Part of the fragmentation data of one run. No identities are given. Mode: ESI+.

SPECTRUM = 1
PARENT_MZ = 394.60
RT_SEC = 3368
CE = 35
> 140.68 134
> 225.08 219
> 262.20 141
> 281.49 148
> 309.63 164
> 341.29 141
> 345.34 153
> 348.13 231
> 349.29 117
> 353.20 336
> 357.13 169
> 358.96 178
> 376.37 398
> 377.32 1000

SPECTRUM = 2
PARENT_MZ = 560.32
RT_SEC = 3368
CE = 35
> 235.15 197
> 283.15 1000
> 356.28 260
> 378.93 109
> 398.45 446
> 420.07 117
> 447.10 119
> 450.75 128
> 464.32 383
> 498.32 249
> 531.77 79
> 542.72 730

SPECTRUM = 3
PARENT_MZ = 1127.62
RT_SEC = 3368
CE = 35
> 1053.05 1000

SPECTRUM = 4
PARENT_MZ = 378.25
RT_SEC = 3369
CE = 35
> 116.74 385
> 122.90 356
> 136.97 308
> 182.87 317
> 288.95 409
> 291.24 593
> 298.88 377
> 304.18 524
> 316.06 866
> 337.02 1000
> 342.90 424
> 347.23 612
> 360.55 562
> 361.30 291

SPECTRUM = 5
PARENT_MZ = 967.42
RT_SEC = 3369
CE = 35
> 547.13 647
> 599.51 1000
> 851.49 587

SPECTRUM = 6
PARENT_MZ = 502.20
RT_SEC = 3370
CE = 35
> 291.26 142
> 349.59 122
> 425.60 171
> 466.45 248
> 484.31 141
> 485.26 1000
> 492.37 610
> 502.22 158

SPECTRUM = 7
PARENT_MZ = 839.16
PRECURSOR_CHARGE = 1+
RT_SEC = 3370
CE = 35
> 232.41 307
> 672.33 749
> 762.42 167
> 820.46 1000

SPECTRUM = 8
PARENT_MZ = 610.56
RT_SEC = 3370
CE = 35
> 237.12 149
> 389.57 466
> 408.06 285
> 486.91 305
> 498.08 183
> 563.92 266
> 565.22 546
> 567.03 308
> 574.88 682
> 575.51 280
> 578.89 451
> 582.09 365
> 592.10 1000
> 593.36 149

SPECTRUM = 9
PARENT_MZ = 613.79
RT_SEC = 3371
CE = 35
> 193.72 100
> 255.36 225
> 308.80 134
> 314.57 347
> 330.45 323
> 434.18 62
> 567.85 605
> 594.58 431
> 595.99 1000
> 614.15 135

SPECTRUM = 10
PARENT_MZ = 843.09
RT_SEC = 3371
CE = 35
> 606.64 1000
> 843.37 908

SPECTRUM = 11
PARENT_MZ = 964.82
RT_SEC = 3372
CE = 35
> 350.46 468
> 850.26 1000

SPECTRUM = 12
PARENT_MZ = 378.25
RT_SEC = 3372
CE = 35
> 137.05 257
> 144.62 146
> 218.10 200
> 257.31 161
> 282.68 264
> 288.97 191
> 314.29 117
> 319.34 188
> 328.51 343
> 332.18 263
> 337.29 110
> 343.03 281
> 349.36 206
> 360.81 1000

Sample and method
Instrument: LTQ-FT (Thermo Fisher Scientific)
This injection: blank injection
Title: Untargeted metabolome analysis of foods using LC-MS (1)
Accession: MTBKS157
